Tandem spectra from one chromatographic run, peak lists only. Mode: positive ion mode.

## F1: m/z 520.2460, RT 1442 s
# ProductMz|INTENSITY
395.2711|703
396.2670|101
484.2241|262
485.2761|64
502.2840|999
503.2210|168

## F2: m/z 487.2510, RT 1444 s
# ProductMz|INTENSITY
146.9650|284
341.2711|999
342.1451|269
363.2730|101
443.1991|264

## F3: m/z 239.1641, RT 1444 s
# ProductMz|INTENSITY
89.0751|380
133.0891|999
151.1170|72
177.0801|276
195.1581|79
221.1710|43

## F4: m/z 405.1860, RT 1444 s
# ProductMz|INTENSITY
119.0460|129
127.0790|50
128.1250|49
128.9880|178
144.9671|999
153.0630|88
155.0421|300
157.1000|193
158.1030|99
219.1821|233
231.9850|113
261.0401|818
262.1931|128
283.0660|70
285.2990|78

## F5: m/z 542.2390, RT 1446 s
# ProductMz|INTENSITY
488.1041|78
514.1981|56
524.2170|999
525.2540|265

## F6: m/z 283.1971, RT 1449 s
# ProductMz|INTENSITY
89.0691|567
133.0881|999
177.0571|843
178.0161|62
195.0801|153
221.1681|89
239.1171|203

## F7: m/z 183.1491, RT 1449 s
# ProductMz|INTENSITY
70.0441|96
127.0881|113
138.1491|912
139.1291|58
155.1471|999
156.1491|80

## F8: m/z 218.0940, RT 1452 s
# ProductMz|INTENSITY
134.0220|45
136.0491|71
138.1071|93
144.0731|182
146.9621|59
162.1061|116
164.1640|64
165.9641|47
172.0701|999
173.0511|140
177.1301|61
189.1070|79
190.1221|515
191.0660|82
200.0651|195

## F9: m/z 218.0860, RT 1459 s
# ProductMz|INTENSITY
134.0620|54
136.0681|75
138.0960|61
144.1190|134
145.0321|48
147.0290|45
161.0841|47
162.0301|127
163.9990|97
166.0801|40
172.0871|999
173.1271|92
175.0460|44
176.0530|42
177.0271|81
188.9280|53
190.1261|533
191.1171|73
200.1571|143

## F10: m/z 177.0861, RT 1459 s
# ProductMz|INTENSITY
70.0281|51
80.0650|79
130.9440|85
134.0881|410
148.1241|999
149.0690|238
149.9140|59
162.9230|70

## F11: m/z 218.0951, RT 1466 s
# ProductMz|INTENSITY
135.9571|72
138.1211|75
144.1360|148
147.1170|53
161.2021|43
162.0540|116
164.0711|96
166.0181|54
172.0781|999
173.0321|158
177.0421|92
189.0571|63
190.1211|552
191.0770|93
199.0881|42
200.1131|178
201.1300|57

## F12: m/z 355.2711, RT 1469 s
# ProductMz|INTENSITY
127.0941|873
128.1581|63
155.0991|999

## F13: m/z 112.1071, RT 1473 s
# ProductMz|INTENSITY
57.9961|67
71.0161|171
82.9961|108
85.0091|999

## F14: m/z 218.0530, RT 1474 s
# ProductMz|INTENSITY
134.0491|54
136.0401|87
137.9880|102
144.0990|148
147.0500|43
155.9341|44
158.9670|54
161.1441|49
162.1041|147
164.0321|66
166.0271|60
172.0900|999
173.0370|82
175.1301|42
176.1421|42
177.0031|91
189.1221|103
190.1171|583
191.1741|80
200.0841|221
201.0881|44

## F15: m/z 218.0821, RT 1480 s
# ProductMz|INTENSITY
136.0571|73
138.0880|75
144.0850|169
148.0801|50
161.1070|48
162.1361|168
163.1090|47
164.0700|53
172.0421|999
173.0291|131
176.0991|47
177.0420|84
189.0911|51
190.0851|533
191.1371|99
200.0781|154
201.1111|52

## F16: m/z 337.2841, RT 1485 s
# ProductMz|INTENSITY
105.0940|375
107.0511|413
111.0080|111
121.0631|506
123.1601|414
133.1031|340
135.1350|489
137.1081|227
139.1671|105
145.0420|200
147.1081|307
149.1131|405
151.1531|287
153.0600|181
161.0940|342
163.1021|444
165.0141|95
175.1641|394
177.1701|126
189.1960|234
203.0281|138
207.2220|92
221.1980|100
245.2221|730
263.1880|999
264.1620|114
301.2471|91
319.2831|166

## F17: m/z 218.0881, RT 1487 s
# ProductMz|INTENSITY
134.0981|60
136.0990|76
138.0941|79
144.0251|145
147.1311|60
159.0511|50
162.0611|169
164.0561|111
166.0431|50
172.0091|999
173.0191|180
177.0881|89
189.1441|88
190.1340|542
191.0941|72
200.0881|184

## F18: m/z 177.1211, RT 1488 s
# ProductMz|INTENSITY
121.1480|157
131.0430|102
133.0931|62
133.9830|180
135.0821|125
148.0680|999
148.9921|292
150.0130|101
158.9090|73
161.9420|103
163.1441|284

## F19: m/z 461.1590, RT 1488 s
# ProductMz|INTENSITY
134.0251|19
144.0550|15
181.0160|228
198.8960|78
239.9001|17
240.9671|17
252.9650|38
260.0651|29
267.1271|29
273.9330|19
281.1011|30
284.8820|24
295.1840|21
313.0550|21
319.2951|97
325.1451|288
326.1201|83
337.2341|133
359.2580|26
363.1001|41
382.3980|20
387.9731|23
417.2710|20
442.2471|142
443.4951|184
444.1651|28
459.2831|31
461.1620|999

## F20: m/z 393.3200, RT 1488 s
# ProductMz|INTENSITY
145.0370|46
160.0590|42
173.1181|456
175.1641|999
176.1410|102
187.1701|114
189.1220|53
201.1931|109
213.1490|164
215.1441|135
225.2281|44
227.0990|110
239.1251|91
267.1431|202
269.1501|116
309.2001|103
323.2491|86

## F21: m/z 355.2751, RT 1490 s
# ProductMz|INTENSITY
109.1021|69
127.1651|762
128.0791|72
137.1340|137
155.1591|999
156.0420|58

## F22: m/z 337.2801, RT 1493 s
# ProductMz|INTENSITY
105.1211|206
107.1210|333
109.0880|396
117.0951|84
119.0491|200
121.0870|285
123.1481|345
133.0950|359
135.0371|290
137.0321|149
139.0941|88
147.0171|273
149.1461|287
151.1281|269
161.1091|471
163.1641|348
165.1451|128
166.9381|72
173.0690|77
175.1231|420
179.1271|113
181.0910|78
189.1551|300
203.2460|155
207.0790|61
245.2931|475
263.2610|999
319.1930|115

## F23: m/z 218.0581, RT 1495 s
# ProductMz|INTENSITY
136.0371|84
138.0661|91
144.0561|125
147.1450|49
160.0601|41
161.0741|45
162.0601|130
164.1041|55
166.0210|63
172.0521|999
173.0731|121
177.1561|103
189.0621|75
190.1271|505
191.1181|52
200.0941|210

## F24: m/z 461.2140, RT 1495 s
# ProductMz|INTENSITY
180.9770|684
197.1270|55
199.1040|485
208.9410|47
241.0070|164
245.0941|108
253.0331|171
307.0410|90
309.0710|60
319.2120|200
323.1541|112
325.1640|999
326.1270|176
327.0570|65
337.3711|869
350.9570|55
351.9320|102
360.3370|76
363.0861|160
364.1110|108
371.0950|55
375.7470|57
426.2970|46
441.1700|59
442.3151|100
443.2570|206
444.1930|251
459.0090|86

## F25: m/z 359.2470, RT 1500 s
# ProductMz|INTENSITY
271.3480|118
303.1641|999
304.0810|214
327.0920|56

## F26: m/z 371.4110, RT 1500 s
# ProductMz|INTENSITY
111.1031|126
129.1221|503
147.0800|348
241.0831|400
259.1981|999

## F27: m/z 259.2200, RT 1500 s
# ProductMz|INTENSITY
111.0710|62
129.0721|559
147.0961|999
241.1381|418

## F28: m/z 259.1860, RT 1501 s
# ProductMz|INTENSITY
111.0571|69
129.0761|647
147.0541|999
241.1691|470

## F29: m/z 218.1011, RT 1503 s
# ProductMz|INTENSITY
134.0550|51
136.0561|75
138.1681|51
144.1221|193
147.0600|77
162.0611|120
164.0891|65
166.1181|50
172.0971|999
173.1231|163
177.0381|112
189.1141|48
190.1481|620
191.0711|53
200.1341|179
201.0911|67

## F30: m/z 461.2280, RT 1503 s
# ProductMz|INTENSITY
148.8991|134
180.8611|820
198.9500|237
208.9390|278
252.9850|158
271.0170|123
288.2140|192
296.8770|342
309.2261|194
325.3511|999
326.0190|205
336.1171|449
337.1781|790
349.2000|217
362.8930|428
366.0570|257
385.1390|331
415.8220|113
428.8491|629
431.6901|362
433.3660|135
442.7401|275
443.6831|943
447.2931|277

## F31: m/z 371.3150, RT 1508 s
# ProductMz|INTENSITY
111.0260|114
129.0481|506
146.9871|331
241.1631|357
259.1261|999

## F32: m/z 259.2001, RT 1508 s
# ProductMz|INTENSITY
111.0570|70
129.0321|577
147.0161|999
241.1171|507

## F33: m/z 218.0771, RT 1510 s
# ProductMz|INTENSITY
136.0681|106
138.1051|73
144.0371|140
147.1901|51
162.1081|139
164.1521|86
166.0211|61
172.1081|999
173.0481|107
176.0760|51
177.1171|108
190.0731|471
191.0431|77
200.0771|194
201.0081|43

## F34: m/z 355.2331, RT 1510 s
# ProductMz|INTENSITY
109.1251|103
127.1381|677
155.0881|999
156.1671|63

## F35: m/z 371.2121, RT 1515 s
# ProductMz|INTENSITY
111.0791|151
129.0871|519
147.0471|419
241.1781|392
259.1091|999

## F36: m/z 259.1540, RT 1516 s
# ProductMz|INTENSITY
111.0690|61
129.0251|678
147.0871|999
241.1360|502

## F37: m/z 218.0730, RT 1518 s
# ProductMz|INTENSITY
134.0260|49
136.1140|83
138.0431|56
144.0790|140
147.0850|64
162.0861|176
164.0211|67
166.0171|54
172.1071|999
173.0611|203
177.1061|73
188.9841|111
190.1091|581
190.9871|119
200.0470|179
200.9590|46

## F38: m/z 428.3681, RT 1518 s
# ProductMz|INTENSITY
144.0721|999
145.0281|48
162.0821|88
200.1471|207
218.1261|53
341.2371|344
342.1841|88
384.3440|411
385.2921|109

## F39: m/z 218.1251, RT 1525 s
# ProductMz|INTENSITY
136.1021|80
138.0731|77
144.0391|118
147.0780|64
161.1171|45
162.0621|110
164.0921|68
166.0740|46
172.1141|999
173.0910|174
176.9861|60
190.1031|501
191.0411|73
200.0640|159
201.0901|48

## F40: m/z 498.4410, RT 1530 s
# ProductMz|INTENSITY
236.2131|122
480.3950|999
481.3630|235

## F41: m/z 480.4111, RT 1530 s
# ProductMz|INTENSITY
144.0891|999
145.0971|59
162.1421|127
200.1141|364
218.1431|56
393.3050|707
394.2711|190
436.3831|854
437.3850|274

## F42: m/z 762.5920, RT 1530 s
# ProductMz|INTENSITY
236.1631|80
480.3641|268
481.3600|568
482.3210|362
483.2141|41
498.4120|445
499.3810|999
500.3600|563
501.3600|51

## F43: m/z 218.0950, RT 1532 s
# ProductMz|INTENSITY
136.1171|77
138.0781|41
144.0521|153
145.0491|43
147.0740|43
162.0740|94
164.0630|45
165.9761|68
172.0680|999
173.0071|124
175.1041|42
177.0470|71
190.0480|435
191.0381|87
200.0401|159

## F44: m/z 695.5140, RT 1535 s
# ProductMz|INTENSITY
393.2851|126
415.2381|999
416.2190|277

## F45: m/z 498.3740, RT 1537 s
# ProductMz|INTENSITY
236.1510|122
480.4001|999
481.3460|252

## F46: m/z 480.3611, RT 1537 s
# ProductMz|INTENSITY
144.0870|999
145.0221|63
162.1351|141
200.1461|398
201.0551|41
218.1781|50
393.3371|745
394.2430|207
436.3660|830
437.2961|319

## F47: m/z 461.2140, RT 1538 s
# ProductMz|INTENSITY
180.9620|999
198.9761|394
239.9950|45
252.8140|193
267.1100|69
306.3491|153
310.3760|61
311.2400|83
319.1290|42
322.9620|100
323.9841|48
325.1700|636
326.1441|126
337.2410|84
349.1010|48
355.0690|48
363.1580|281
363.8711|52
371.2890|48
377.0060|41
403.1760|43
425.1660|41
433.1341|70
442.1160|46

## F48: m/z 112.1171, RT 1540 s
# ProductMz|INTENSITY
57.9641|75
71.0391|194
82.9761|108
85.0531|999

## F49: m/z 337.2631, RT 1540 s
# ProductMz|INTENSITY
105.0881|366
107.0780|478
109.1340|688
113.0770|143
119.1101|360
121.0711|635
123.1351|319
125.0691|164
135.0701|635
137.0671|491
147.0460|363
149.1491|462
151.0681|230
160.9951|363
161.8421|140
163.0860|375
165.1390|207
167.0850|150
175.1071|497
177.1551|318
179.0331|148
189.1710|397
193.0781|195
201.1620|233
231.0400|134
245.1761|497
263.1841|999
319.2350|579

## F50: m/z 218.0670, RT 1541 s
# ProductMz|INTENSITY
134.0261|56
136.1061|86
138.0780|68
144.1121|146
147.0931|51
162.0841|164
164.0420|57
172.1351|999
173.1091|150
175.0201|42
177.0401|87
188.9721|66
190.1361|558
191.1531|95
200.0611|143
201.0440|50

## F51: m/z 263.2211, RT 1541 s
# ProductMz|INTENSITY
95.0971|74
121.0810|53
123.1401|76
135.0611|66
137.1241|77
147.0961|71
151.1351|131
161.1091|55
163.1671|61
165.1851|148
175.1101|66
177.1681|47
179.1961|69
189.1091|55
245.2131|999
246.1371|41

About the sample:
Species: Trichophyton erinacei
Acquired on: Orbitrap Fusion
Study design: Culture broth extracts of the dermatophyte Trichophyton erinacei type strain were profiled by LC-MS and molecular networking to detect beta-lactam antibiotics. A pure penicillin G standard was run for comparison.
Extract: HP-20 resin, acetone eluate
Material: culture broth extract
Strain: IMI 101051
Medium: Sabouraud dextrose broth
Data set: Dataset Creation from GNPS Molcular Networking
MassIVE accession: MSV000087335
